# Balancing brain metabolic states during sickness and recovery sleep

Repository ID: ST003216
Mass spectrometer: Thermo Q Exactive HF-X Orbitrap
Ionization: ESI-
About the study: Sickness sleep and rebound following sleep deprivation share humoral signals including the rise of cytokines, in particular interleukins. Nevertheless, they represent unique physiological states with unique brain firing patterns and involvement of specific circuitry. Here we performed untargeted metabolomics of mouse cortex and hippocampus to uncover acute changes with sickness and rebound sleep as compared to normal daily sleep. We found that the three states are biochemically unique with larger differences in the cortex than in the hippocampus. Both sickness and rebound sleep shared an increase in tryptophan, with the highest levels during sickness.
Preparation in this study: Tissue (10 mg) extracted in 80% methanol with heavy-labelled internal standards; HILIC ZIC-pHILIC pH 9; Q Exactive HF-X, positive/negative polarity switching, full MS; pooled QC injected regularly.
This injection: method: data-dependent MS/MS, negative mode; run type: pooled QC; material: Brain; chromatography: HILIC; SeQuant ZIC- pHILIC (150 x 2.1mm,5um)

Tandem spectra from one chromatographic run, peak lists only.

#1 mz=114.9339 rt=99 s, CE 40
59.0135: 1; 71.0501: 7; 97.9313: 21; 114.9341: 100

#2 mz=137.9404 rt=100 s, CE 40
91.0189: 3; 92.0265: 3; 108.0216: 100; 111.9375: 43;
137.9406: 18

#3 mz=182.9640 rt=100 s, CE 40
57.0343: 24; 109.0167: 18; 112.9610: 100; 123.0086: 49;
137.0115: 16; 139.1121: 11; 150.9889: 12; 153.0067: 46;
162.1464: 9; 182.9645: 18

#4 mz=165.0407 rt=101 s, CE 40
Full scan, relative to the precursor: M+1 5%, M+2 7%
74.9906: 10; 91.0219: 5; 149.0094: 100; 165.0407: 20

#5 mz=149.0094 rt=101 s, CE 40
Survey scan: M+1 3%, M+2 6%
58.9246: 1; 74.9906: 15; 93.0012: 3; 118.9616: 1;
121.0286: 1; 133.9860: 1; 149.0094: 100

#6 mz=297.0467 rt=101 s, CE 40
62.9638: 5; 74.9905: 4; 78.9587: 4; 149.0094: 66;
183.0120: 39; 223.0287: 4; 230.2679: 4; 264.9844: 31;
281.0161: 12; 297.0471: 100

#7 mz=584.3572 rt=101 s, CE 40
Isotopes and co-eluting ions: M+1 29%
78.9590: 100; 125.0004: 27; 152.9956: 59; 180.0194: 16;
226.9965: 14; 227.0469: 11; 283.2644: 68; 304.2761: 12;
437.2649: 41; 492.2976: 11

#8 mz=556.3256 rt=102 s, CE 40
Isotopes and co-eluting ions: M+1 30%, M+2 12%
78.9588: 100; 96.9694: 11; 125.0007: 37; 152.9960: 73;
180.0192: 15; 255.2324: 91; 277.0858: 10; 409.2340: 56;
435.2512: 30; 467.7924: 12

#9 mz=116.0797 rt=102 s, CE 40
99.9257: 100; 116.0798: 9

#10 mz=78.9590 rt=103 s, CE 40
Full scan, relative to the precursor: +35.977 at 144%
78.9188: 4; 78.9590: 100

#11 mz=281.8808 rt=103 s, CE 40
58.0295: 71; 89.9643: 31; 204.8766: 27; 227.0163: 77;
227.0434: 100

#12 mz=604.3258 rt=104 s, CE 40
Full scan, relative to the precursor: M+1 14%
60.9140: 26; 78.9591: 69; 152.9962: 100; 226.9180: 31;
226.9298: 26; 271.2755: 27; 402.3702: 31; 457.2355: 36

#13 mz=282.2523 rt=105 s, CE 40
58.0295: 100; 70.5688: 60; 70.5735: 53

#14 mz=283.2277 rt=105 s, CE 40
283.2637: 100

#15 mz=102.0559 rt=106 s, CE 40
53.0004: 5; 73.0294: 53; 78.8800: 5; 102.0557: 100

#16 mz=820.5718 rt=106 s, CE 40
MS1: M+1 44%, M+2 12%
78.9590: 82; 125.0007: 45; 152.9957: 15; 163.0164: 7;
179.0119: 8; 255.2330: 97; 281.2486: 100; 419.2569: 18;
445.2733: 7; 699.5027: 8

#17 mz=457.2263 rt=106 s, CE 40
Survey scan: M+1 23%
78.9590: 51; 96.9695: 5; 99.9256: 7; 100.9335: 87;
115.9206: 93; 116.9286: 14; 152.9957: 100; 171.0067: 6;
172.9547: 14; 457.2298: 20

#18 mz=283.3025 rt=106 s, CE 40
232.2188: 100

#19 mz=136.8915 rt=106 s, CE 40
78.9588: 1; 93.0345: 16; 95.0499: 1; 99.9257: 3;
108.0214: 2; 109.0291: 1; 109.9414: 1; 110.9453: 2;
111.9374: 1; 136.8916: 100

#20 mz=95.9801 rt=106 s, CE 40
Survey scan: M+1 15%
77.9695: 100; 78.9590: 13; 95.9802: 42

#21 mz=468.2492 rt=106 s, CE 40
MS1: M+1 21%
78.9590: 100; 96.9693: 14; 111.9564: 10; 125.0006: 35;
152.9953: 11; 180.0194: 20; 195.0057: 6; 255.2326: 34;
269.2105: 7; 451.2433: 5

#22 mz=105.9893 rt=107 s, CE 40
59.9963: 100; 64.0190: 8; 64.0225: 2; 65.0142: 7;
78.9590: 61; 81.1162: 2; 105.9895: 15

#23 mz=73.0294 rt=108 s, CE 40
72.9931: 2; 73.0294: 100

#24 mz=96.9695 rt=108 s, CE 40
69.0345: 3; 78.9590: 100; 78.9666: 14; 96.9696: 18

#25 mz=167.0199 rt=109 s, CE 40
68.9957: 52; 74.9906: 16; 76.9699: 33; 79.9573: 14;
93.0012: 5; 149.0094: 100; 150.9887: 25; 151.0063: 34;
152.9679: 6; 167.0200: 32

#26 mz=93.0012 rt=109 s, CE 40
65.0395: 11; 73.0115: 20; 74.9907: 100; 76.9876: 61;
93.0013: 40

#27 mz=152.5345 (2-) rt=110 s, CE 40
74.0248: 100; 78.9589: 75; 86.0246: 14; 90.9236: 13;
109.0293: 14; 109.0657: 19; 122.0372: 32; 125.0971: 21;
128.0352: 22; 135.0213: 19

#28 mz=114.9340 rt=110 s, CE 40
71.0501: 11; 73.0401: 2; 79.0802: 1; 97.0286: 2;
97.9313: 24; 114.9340: 100

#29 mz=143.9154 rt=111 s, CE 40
99.9257: 100; 143.9154: 10

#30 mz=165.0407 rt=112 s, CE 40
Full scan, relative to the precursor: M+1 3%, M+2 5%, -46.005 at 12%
74.9906: 9; 79.9573: 22; 91.0219: 4; 93.0015: 2;
121.0294: 5; 149.0094: 100; 165.0408: 21

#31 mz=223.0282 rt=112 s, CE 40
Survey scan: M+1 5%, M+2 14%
74.9907: 12; 78.9590: 9; 93.0013: 3; 116.9284: 22;
149.0103: 9; 179.8919: 6; 196.8946: 1; 204.9356: 2;
206.9966: 5; 223.0283: 100

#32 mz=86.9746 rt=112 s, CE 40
78.9590: 100

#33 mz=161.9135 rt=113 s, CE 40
115.9206: 100; 161.9135: 18

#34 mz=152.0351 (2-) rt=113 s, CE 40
78.9587: 3; 80.9648: 5; 90.9232: 3; 108.0454: 2;
122.0373: 30; 135.0324: 2; 136.0169: 2; 137.0200: 7;
152.0346: 100; 230.5201: 3

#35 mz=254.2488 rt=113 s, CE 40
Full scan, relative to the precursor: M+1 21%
61.9881: 5; 62.9639: 3; 78.9588: 3; 80.9744: 4;
85.8876: 3; 166.0542: 12; 236.7488: 2; 254.2488: 100

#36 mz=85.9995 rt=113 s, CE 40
78.9594: 5; 80.9390: 3; 85.9996: 100

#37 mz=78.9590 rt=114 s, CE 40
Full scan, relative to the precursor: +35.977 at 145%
78.9188: 3; 78.9590: 100

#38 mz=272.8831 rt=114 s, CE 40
61.9882: 16; 78.9588: 2; 116.9284: 100; 229.1577: 3;
236.8619: 2; 254.8724: 4; 272.8834: 27

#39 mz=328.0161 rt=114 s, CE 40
99.9256: 4; 116.9284: 100; 166.0542: 5

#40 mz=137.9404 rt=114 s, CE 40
91.0187: 4; 92.0267: 3; 108.0216: 100; 111.9374: 27;
137.9405: 13

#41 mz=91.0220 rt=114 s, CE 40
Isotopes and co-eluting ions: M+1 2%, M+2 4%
59.9669: 4; 60.9665: 8; 65.0142: 3; 74.9907: 24;
75.9902: 100

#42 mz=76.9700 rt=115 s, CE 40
59.9671: 2; 59.9850: 2; 61.9638: 1; 76.9700: 100

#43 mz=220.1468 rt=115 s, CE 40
54.0631: 1; 55.0444: 1; 55.0470: 1; 116.9286: 1;
148.0530: 5; 177.1268: 2; 205.1235: 25; 220.1470: 100

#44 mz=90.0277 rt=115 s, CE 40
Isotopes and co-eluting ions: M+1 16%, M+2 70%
74.9906: 35; 78.0015: 5; 90.0277: 100

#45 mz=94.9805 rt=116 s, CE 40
78.9590: 100

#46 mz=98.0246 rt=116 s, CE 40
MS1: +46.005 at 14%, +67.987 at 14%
70.0299: 4; 98.0247: 100

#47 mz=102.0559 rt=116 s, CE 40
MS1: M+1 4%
57.9579: 3; 73.0294: 51; 102.0558: 100

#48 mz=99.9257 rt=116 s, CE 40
58.0295: 8; 99.9257: 100

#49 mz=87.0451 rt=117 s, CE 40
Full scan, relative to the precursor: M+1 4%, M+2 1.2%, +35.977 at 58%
78.9590: 41; 87.0451: 100

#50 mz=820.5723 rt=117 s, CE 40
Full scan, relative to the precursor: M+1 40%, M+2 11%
78.9589: 86; 125.0006: 50; 152.9951: 16; 181.0267: 7;
219.0371: 6; 255.2330: 100; 281.2478: 92; 419.2557: 23;
445.2731: 8; 699.4908: 9

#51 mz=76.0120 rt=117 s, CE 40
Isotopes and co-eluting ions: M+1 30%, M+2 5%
60.9668: 39; 76.0121: 100

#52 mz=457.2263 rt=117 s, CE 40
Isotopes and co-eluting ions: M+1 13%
78.9589: 5; 99.9259: 5; 100.9335: 89; 115.9206: 100;
116.9284: 12; 151.8159: 2; 152.9957: 10; 172.9546: 14;
231.8953: 4; 457.2275: 8

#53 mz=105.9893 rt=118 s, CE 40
59.9963: 100; 78.9590: 24; 105.9892: 15

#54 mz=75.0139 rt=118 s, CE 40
61.1830: 100; 66.7683: 94

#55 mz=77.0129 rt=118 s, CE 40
51.0452: 8; 59.9670: 29; 59.9850: 100; 61.9640: 15;
77.0129: 47

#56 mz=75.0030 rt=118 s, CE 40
59.9671: 100; 73.0295: 17

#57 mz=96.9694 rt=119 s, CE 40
78.9590: 100; 96.9696: 19

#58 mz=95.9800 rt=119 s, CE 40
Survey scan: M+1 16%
76.9700: 3; 77.9695: 100; 78.9589: 20; 78.9666: 3;
95.9802: 38

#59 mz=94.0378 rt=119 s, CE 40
66.0348: 9; 74.0149: 2; 75.9901: 3; 76.9700: 64;
94.0379: 100

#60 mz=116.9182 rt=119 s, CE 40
99.9257: 100

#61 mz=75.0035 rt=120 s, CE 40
52.0422: 98; 62.8607: 100; 71.4942: 92

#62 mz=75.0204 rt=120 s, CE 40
50.3688: 100

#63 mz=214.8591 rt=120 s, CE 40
78.9590: 3; 97.9315: 3; 114.9340: 38; 116.9285: 36;
125.0972: 3; 127.0758: 3; 132.0613: 3; 153.0921: 4;
197.8565: 100; 214.8593: 66

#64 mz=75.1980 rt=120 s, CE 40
63.3985: 100

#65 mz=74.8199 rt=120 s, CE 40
62.1364: 80; 71.5200: 100

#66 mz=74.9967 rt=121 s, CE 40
55.9198: 82; 58.3963: 81; 60.7737: 100; 65.7771: 98

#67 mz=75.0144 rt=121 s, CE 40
56.6117: 84; 73.5014: 100

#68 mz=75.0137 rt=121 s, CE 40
59.9671: 100

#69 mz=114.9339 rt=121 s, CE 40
71.0501: 5; 97.9312: 23; 114.9340: 100

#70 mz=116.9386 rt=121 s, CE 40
99.9257: 100

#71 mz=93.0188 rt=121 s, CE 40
65.0394: 20; 73.0113: 41; 74.9907: 100; 76.9875: 53

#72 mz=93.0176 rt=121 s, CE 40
65.0394: 22; 73.0115: 35; 74.9907: 100; 76.9876: 49

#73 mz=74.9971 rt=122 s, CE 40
59.9903: 100

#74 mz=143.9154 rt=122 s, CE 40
99.9257: 100; 100.9258: 3; 143.9157: 8

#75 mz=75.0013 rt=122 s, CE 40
59.9670: 100

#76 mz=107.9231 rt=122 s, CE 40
90.9232: 5; 99.9258: 100; 100.9255: 13

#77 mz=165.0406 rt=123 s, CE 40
74.9906: 9; 79.9573: 27; 91.0220: 5; 93.0012: 3;
121.0293: 7; 149.0094: 100; 165.0408: 19

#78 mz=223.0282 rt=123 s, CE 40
74.9907: 13; 78.9589: 3; 88.9317: 1; 93.0011: 3;
102.0903: 1; 116.9281: 2; 117.9263: 1; 149.0103: 9;
206.9971: 5; 223.0284: 100

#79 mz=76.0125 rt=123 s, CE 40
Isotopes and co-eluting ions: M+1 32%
50.9243: 5; 53.7250: 5; 76.0121: 100

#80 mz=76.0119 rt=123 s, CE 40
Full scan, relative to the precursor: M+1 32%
52.8339: 7; 57.8515: 8; 64.5510: 10; 76.0121: 100

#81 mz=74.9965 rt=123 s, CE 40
204.2832: 35; 219.7783: 36; 229.3293: 100; 622.6427: 36;
723.4960: 36; 833.2965: 45; 1050.4545: 35; 1623.9618: 39;
1684.6401: 39

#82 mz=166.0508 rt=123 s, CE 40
68.9957: 2; 79.9573: 57; 80.9651: 4; 150.0095: 2;
166.0542: 100

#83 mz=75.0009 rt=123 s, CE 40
59.9668: 100; 73.0290: 35

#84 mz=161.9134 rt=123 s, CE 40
115.9206: 100; 161.9137: 17

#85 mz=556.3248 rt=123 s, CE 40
78.9589: 100; 183.0512: 52; 236.7490: 47; 247.1279: 71;
255.2335: 56

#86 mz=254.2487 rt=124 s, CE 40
80.9744: 6; 118.8385: 4; 166.0538: 10; 206.9104: 4;
232.7603: 5; 232.7843: 4; 247.8748: 4; 254.2487: 100

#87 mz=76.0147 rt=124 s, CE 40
51.8701: 5; 58.8157: 5; 59.1201: 5; 76.0121: 100

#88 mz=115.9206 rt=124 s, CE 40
99.9257: 100; 115.9205: 26

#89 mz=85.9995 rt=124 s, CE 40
85.9995: 100; 86.0247: 5; 86.0327: 2; 86.0612: 2

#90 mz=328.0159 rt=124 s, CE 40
99.9255: 4; 116.9285: 100; 166.0544: 3

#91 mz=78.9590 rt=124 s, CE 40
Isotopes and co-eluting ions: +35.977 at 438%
78.9188: 5; 78.9590: 100

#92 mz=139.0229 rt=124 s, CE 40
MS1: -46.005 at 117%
66.0126: 3; 78.9591: 22; 90.9573: 3; 94.9903: 12;
109.0248: 38; 111.0095: 5; 112.9386: 5; 115.9205: 42;
139.0235: 100

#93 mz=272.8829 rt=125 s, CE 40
61.9882: 26; 99.9259: 3; 116.9284: 100; 236.8627: 2;
254.8735: 2; 272.8835: 28

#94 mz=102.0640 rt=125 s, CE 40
61.9882: 13; 73.0294: 74; 102.0640: 100

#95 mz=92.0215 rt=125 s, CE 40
59.9671: 5; 60.9667: 7; 74.9907: 31; 75.9902: 100;
75.9943: 16; 76.9622: 2; 92.0217: 16

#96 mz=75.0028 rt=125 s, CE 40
54.6494: 81; 55.3482: 71; 67.9986: 77; 71.5394: 100

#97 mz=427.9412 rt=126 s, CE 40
99.9258: 4; 115.8464: 3; 116.9285: 100; 130.0755: 2;
173.9889: 3; 223.8367: 3; 227.9988: 7; 304.2775: 3;
306.2974: 3

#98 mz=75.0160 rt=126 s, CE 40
59.9671: 100

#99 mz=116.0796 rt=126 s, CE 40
99.9257: 100; 116.0797: 2

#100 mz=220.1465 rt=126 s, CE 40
55.0361: 1; 93.0345: 1; 100.0959: 1; 116.9283: 2;
133.0659: 1; 137.0242: 1; 148.0529: 6; 202.8518: 2;
205.1235: 24; 220.1470: 100
